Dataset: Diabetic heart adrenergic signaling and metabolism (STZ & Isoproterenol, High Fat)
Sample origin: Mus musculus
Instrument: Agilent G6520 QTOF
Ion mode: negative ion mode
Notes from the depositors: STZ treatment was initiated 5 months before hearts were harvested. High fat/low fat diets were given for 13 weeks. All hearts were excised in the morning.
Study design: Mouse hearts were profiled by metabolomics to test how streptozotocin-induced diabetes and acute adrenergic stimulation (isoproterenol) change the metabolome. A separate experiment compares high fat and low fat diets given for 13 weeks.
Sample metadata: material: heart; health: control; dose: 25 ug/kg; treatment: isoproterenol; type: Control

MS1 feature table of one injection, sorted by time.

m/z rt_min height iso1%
228.917 1.76 8.6e2 -
204.903 1.76 8.5e2 -
198.884 1.76 8.0e2 -
141.007 1.77 3.4e3 -
180.918 1.77 1.2e3 -
848.528 1.77 9.8e2 -
828.960 1.77 9.5e2 -
197.796 1.79 2.1e3 -
535.204 1.81 8.1e2 -
195.799 1.82 1.5e3 -
421.200 1.82 1.1e3 -
487.266 1.84 1.5e3 -
577.310 1.84 1.2e3 -
575.298 1.84 1.0e3 -
600.488 1.86 2.4e3 45
489.255 1.86 1.3e3 -
680.546 1.87 2.5e3 -
630.510 1.87 1.6e3 -
180.007 1.87 8.4e2 -
521.255 1.87 8.1e2 -
605.290 1.89 2.8e3 -
684.567 1.89 2.3e3 -
440.239 1.89 2.1e3 -
474.202 1.89 1.4e3 -
483.235 1.89 1.3e3 -
60.989 1.89 1.2e3 -
508.239 1.89 1.1e3 -
508.312 1.89 1.0e3 -
568.315 1.89 8.0e2 -
582.337 1.90 4.2e3 43
433.220 1.90 3.8e3 36
457.218 1.90 2.3e3 42
566.298 1.90 2.2e3 46
504.286 1.90 2.0e3 -
431.199 1.90 1.7e3 -
507.236 1.90 1.5e3 -
495.211 1.90 1.4e3 -
603.936 1.90 1.2e3 -
460.239 1.90 1.0e3 -
542.287 1.90 9.8e2 -
315.082 1.90 9.6e2 -
545.286 1.90 9.0e2 -
468.225 1.90 8.5e2 -
596.278 1.90 8.3e2 -
635.193 1.90 8.0e2 -
480.287 1.92 4.3e3 -
629.502 1.92 4.2e3 40
598.290 1.92 3.1e3 58
566.301 1.92 2.3e3 43
494.299 1.92 1.7e3 -
152.986 1.92 1.4e3 -
550.288 1.92 1.2e3 -
529.269 1.92 1.2e3 -
574.291 1.92 1.0e3 -
365.222 1.92 1.0e3 -
671.561 1.92 1.0e3 -
515.261 1.92 9.9e2 -
506.287 1.92 9.2e2 -
717.509 1.92 9.2e2 -
435.233 1.94 3.7e3 -
443.313 1.94 2.3e3 -
606.303 1.94 1.2e3 -
621.300 1.94 1.0e3 -
495.297 1.94 1.0e3 -
560.307 1.94 1.0e3 -
422.131 1.94 9.9e2 -
564.517 1.94 9.2e2 -
631.327 1.94 8.5e2 -
393.243 1.95 2.8e3 38
581.935 1.95 2.6e3 -
157.112 1.95 1.4e3 -
479.278 1.95 1.0e3 -
469.926 1.95 8.4e2 -
547.294 1.95 8.3e2 -
306.236 1.97 1.8e3 -
508.305 1.97 1.1e3 -
385.156 1.97 8.9e2 -
373.172 1.97 8.0e2 -
277.202 1.99 3.4e3 20
464.284 1.99 2.4e3 -
242.164 1.99 1.8e3 -
419.267 1.99 1.6e3 -
326.289 1.99 1.5e3 -
868.560 1.99 9.6e2 -
367.222 1.99 9.6e2 -
118.896 1.99 8.1e2 -
296.245 1.99 8.0e2 -
585.322 2.00 2.3e3 -
513.208 2.00 2.0e3 -
592.537 2.00 1.8e3 -
267.222 2.00 1.7e3 -
824.513 2.00 1.7e3 -
820.570 2.00 1.5e3 -
239.223 2.00 1.4e3 -
528.281 2.00 1.4e3 -
324.275 2.00 1.3e3 -
322.259 2.00 1.1e3 -
443.118 2.00 1.1e3 -
513.291 2.00 1.0e3 -
665.482 2.00 1.0e3 -
457.305 2.00 1.0e3 -
693.942 2.00 9.3e2 -
136.032 2.00 8.5e2 -
850.539 2.00 8.1e2 -
251.187 2.02 2.1e3 -
418.254 2.02 1.9e3 -
716.498 2.02 1.3e3 -
254.206 2.02 1.2e3 -
146.017 2.02 8.4e2 -
357.915 2.02 8.2e2 -
417.258 2.04 4.2e3 34
168.055 2.04 2.3e3 -
144.036 2.04 2.2e3 -
265.096 2.04 2.2e3 -
341.196 2.04 2.1e3 -
644.565 2.04 2.1e3 -
297.230 2.04 1.8e3 -
298.257 2.04 1.6e3 -
345.267 2.04 1.5e3 -
222.083 2.04 1.4e3 -
112.043 2.04 1.3e3 -
660.236 2.04 1.0e3 -
366.318 2.04 9.6e2 -
705.966 2.04 9.0e2 -
145.039 2.04 8.9e2 -
377.241 2.04 8.3e2 -
678.540 2.05 3.4e3 -
446.172 2.05 3.2e3 -
263.102 2.05 1.8e3 -
634.589 2.05 1.5e3 -
343.209 2.05 1.4e3 -
313.290 2.05 1.3e3 -
279.033 2.05 1.1e3 -
243.178 2.05 1.0e3 -
404.283 2.05 8.8e2 -
619.560 2.07 3.6e3 -
311.275 2.07 3.6e3 -
473.357 2.07 1.7e3 -
269.228 2.07 1.7e3 -
312.231 2.07 1.5e3 -
295.239 2.07 1.5e3 -
223.156 2.07 1.4e3 -
308.263 2.07 1.2e3 -
115.032 2.07 1.1e3 -
479.284 2.07 9.3e2 -
307.246 2.09 4.0e3 -
134.039 2.09 3.5e3 -
225.172 2.09 3.4e3 -
213.116 2.09 2.4e3 -
207.059 2.09 2.2e3 -
123.003 2.09 2.0e3 -
289.124 2.09 1.6e3 -
116.954 2.09 1.3e3 -
553.178 2.09 1.1e3 -
477.322 2.09 1.0e3 -
421.269 2.09 9.5e2 -
599.208 2.10 4.0e3 46
287.146 2.10 2.6e3 -
267.216 2.10 1.8e3 -
343.299 2.10 1.4e3 -
447.178 2.10 1.2e3 -
313.233 2.10 1.2e3 -
442.119 2.10 9.8e2 -
271.213 2.10 9.5e2 -
92.921 2.10 8.2e2 -
285.084 2.12 3.6e3 -
286.211 2.12 2.5e3 -
163.051 2.12 2.2e3 -
314.067 2.12 2.1e3 -
222.086 2.12 1.6e3 -
199.156 2.12 1.5e3 -
578.530 2.12 1.3e3 55
793.276 2.12 1.2e3 77
632.567 2.12 1.2e3 -
715.562 2.12 1.1e3 -
85.023 2.12 1.0e3 -
665.488 2.12 1.0e3 -
161.035 2.12 8.9e2 -
474.353 2.12 8.6e2 -
551.318 2.14 4.0e3 -
149.000 2.14 3.3e3 -
371.049 2.14 3.0e3 40
473.362 2.14 2.6e3 -
403.292 2.14 2.5e3 35
263.100 2.14 2.2e3 -
91.015 2.14 2.1e3 -
359.101 2.14 2.0e3 -
634.584 2.14 1.8e3 51
730.536 2.14 1.7e3 -
673.467 2.14 1.4e3 -
697.492 2.14 1.3e3 -
471.339 2.14 1.0e3 -
373.040 2.14 9.5e2 -
831.632 2.14 8.0e2 -
848.569 2.15 4.1e3 -
847.590 2.15 3.1e3 -
744.519 2.15 9.7e2 -
258.059 2.17 4.2e3 -
807.582 2.17 3.3e3 59
800.529 2.17 2.5e3 50
108.989 2.17 2.4e3 -
834.480 2.17 2.4e3 -
778.538 2.17 2.4e3 -
772.554 2.17 2.3e3 54
751.532 2.17 1.9e3 -
243.049 2.17 1.8e3 -
750.517 2.17 1.7e3 -
872.560 2.17 1.7e3 81
260.058 2.17 1.4e3 -
804.540 2.17 1.4e3 53
821.570 2.17 1.4e3 -
802.538 2.17 1.4e3 -
509.334 2.17 1.4e3 -
880.510 2.17 1.3e3 55
937.970 2.17 1.2e3 -
833.599 2.17 1.1e3 -
795.545 2.17 1.1e3 -
746.516 2.17 8.3e2 -
419.274 2.19 3.8e3 -
421.280 2.19 2.4e3 -
229.034 2.19 2.2e3 -
753.522 2.19 2.0e3 -
845.544 2.19 1.8e3 -
365.229 2.19 1.8e3 -
896.561 2.19 1.8e3 -
449.154 2.19 1.6e3 -
899.570 2.19 1.2e3 -
303.050 2.19 9.9e2 -
943.168 2.19 9.7e2 -
824.950 2.19 8.8e2 -
587.297 2.20 3.4e3 -
602.499 2.20 3.2e3 -
603.463 2.20 2.8e3 -
447.304 2.20 2.2e3 26
673.559 2.20 2.0e3 -
826.540 2.20 1.7e3 -
755.514 2.20 1.5e3 -
1171.213 2.20 1.4e3 -
827.528 2.20 1.4e3 -
689.567 2.20 1.3e3 -
710.535 2.20 1.2e3 -
898.565 2.20 1.2e3 -
746.534 2.20 1.0e3 -
1103.219 2.20 9.8e2 -
599.502 2.20 9.0e2 -
828.542 2.20 8.5e2 -
686.556 2.22 3.9e3 -
689.472 2.22 2.9e3 -
780.535 2.22 1.7e3 58
696.573 2.22 1.2e3 -
729.499 2.24 2.7e3 48
304.048 2.24 1.8e3 -
691.480 2.24 1.7e3 -
661.478 2.24 1.5e3 -
754.528 2.24 1.2e3 -
711.527 2.24 1.1e3 -
1105.215 2.24 1.1e3 -
1089.204 2.24 1.0e3 101
737.311 2.24 1.0e3 76
779.532 2.24 9.8e2 -
737.522 2.24 8.4e2 -
709.519 2.25 2.5e3 -
688.568 2.25 2.4e3 -
661.457 2.25 1.7e3 -
690.564 2.25 1.3e3 -
247.030 2.25 1.2e3 -
691.948 2.25 1.2e3 -
752.535 2.25 1.1e3 -
781.523 2.25 9.8e2 -
590.290 2.25 9.0e2 -
661.549 2.25 8.9e2 -
1121.977 2.27 1.8e3 31
711.911 2.27 1.8e3 -
281.029 2.27 1.6e3 -
263.030 2.27 1.4e3 -
1091.200 2.27 1.3e3 89
663.483 2.27 9.7e2 -
991.915 2.29 2.1e3 28
1112.945 2.29 1.9e3 -
676.547 2.29 1.4e3 -
120.030 2.29 1.3e3 -
613.872 2.29 1.2e3 -
615.872 2.29 1.2e3 -
756.517 2.29 9.3e2 -
841.934 2.30 3.9e3 24
136.883 2.30 2.9e3 -
123.999 2.30 2.8e3 -
807.959 2.30 2.3e3 -
515.129 2.30 1.4e3 -
1009.968 2.30 1.3e3 -
648.527 2.30 1.2e3 -
521.251 2.30 1.0e3 -
646.542 2.32 3.4e3 -
700.569 2.32 3.0e3 -
674.557 2.32 2.9e3 -
1121.659 2.32 2.4e3 -
1159.951 2.32 2.1e3 31
938.956 2.32 1.3e3 -
666.539 2.32 1.1e3 -
1124.659 2.32 1.0e3 -
135.885 2.32 9.8e2 -
745.893 2.32 9.0e2 -
635.183 2.34 2.6e3 53
696.568 2.34 1.5e3 47
698.555 2.34 1.3e3 -
1015.184 2.34 1.3e3 89
501.078 2.34 1.1e3 -
877.913 2.34 9.9e2 -
834.492 2.34 8.6e2 -
321.058 2.35 3.0e3 29
278.160 2.35 2.3e3 -
519.086 2.35 1.7e3 -
1017.184 2.35 1.6e3 64
697.468 2.35 1.2e3 -
395.078 2.35 1.2e3 -
367.226 2.37 3.7e3 -
315.077 2.37 2.7e3 -
519.090 2.37 2.6e3 -
1169.595 2.39 4.3e3 64
331.250 2.39 3.7e3 26
277.105 2.39 3.4e3 -
848.553 2.39 2.3e3 -
786.500 2.39 2.0e3 58
812.510 2.39 1.7e3 57
836.511 2.39 1.3e3 -
699.488 2.39 1.2e3 -
149.994 2.39 1.1e3 -
476.291 2.39 1.0e3 -
606.557 2.39 1.0e3 -
309.202 2.39 9.0e2 -
223.156 2.40 4.1e3 -
309.263 2.40 3.8e3 24
1125.627 2.40 3.8e3 52
307.248 2.40 3.0e3 -
406.139 2.40 3.0e3 -
285.083 2.40 2.7e3 -
271.086 2.40 2.3e3 -
1062.545 2.40 2.0e3 -
511.198 2.40 1.8e3 -
125.025 2.40 1.4e3 -
847.588 2.40 1.4e3 -
500.215 2.40 1.2e3 -
850.560 2.40 1.1e3 -
295.213 2.42 4.2e3 24
483.230 2.42 3.8e3 46
600.301 2.42 3.2e3 -
990.546 2.42 3.2e3 60
567.304 2.42 3.0e3 -
171.127 2.42 2.7e3 -
1149.664 2.42 2.5e3 65
1000.533 2.42 2.4e3 56
197.141 2.42 2.3e3 -
1002.545 2.42 2.0e3 -
750.524 2.42 1.9e3 -
1193.633 2.42 1.8e3 62
299.243 2.42 1.6e3 -
1014.546 2.42 1.5e3 -
791.510 2.42 1.5e3 -
503.273 2.42 1.2e3 -
539.215 2.42 1.2e3 -
242.067 2.42 1.1e3 -
187.075 2.42 1.0e3 -
515.274 2.42 8.6e2 -
269.201 2.44 3.5e3 -
1004.563 2.44 3.4e3 60
608.361 2.44 3.3e3 37
550.290 2.44 3.3e3 -
518.299 2.44 3.2e3 -
461.248 2.44 3.2e3 42
570.320 2.44 3.1e3 -
1073.623 2.44 3.1e3 71
460.236 2.44 2.9e3 -
544.296 2.44 2.5e3 -
576.304 2.44 2.5e3 40
520.315 2.44 2.1e3 39
942.549 2.44 2.1e3 46
1018.574 2.44 2.1e3 64
952.533 2.44 2.0e3 69
474.319 2.44 2.0e3 -
1101.633 2.44 2.0e3 -
574.301 2.44 1.9e3 -
498.322 2.44 1.7e3 -
1103.667 2.44 1.4e3 -
145.005 2.44 1.1e3 -
594.335 2.44 9.9e2 -
579.524 2.44 9.1e2 -
620.321 2.44 9.0e2 -
642.323 2.44 8.0e2 -
1025.593 2.45 4.0e3 61
180.008 2.45 3.9e3 -
468.228 2.45 3.8e3 -
946.578 2.45 3.7e3 52
241.069 2.45 3.5e3 -
928.533 2.45 3.5e3 78
918.548 2.45 3.4e3 46
960.592 2.45 3.3e3 53
356.086 2.45 3.1e3 -
930.547 2.45 3.0e3 49
496.259 2.45 2.9e3 -
958.575 2.45 2.4e3 60
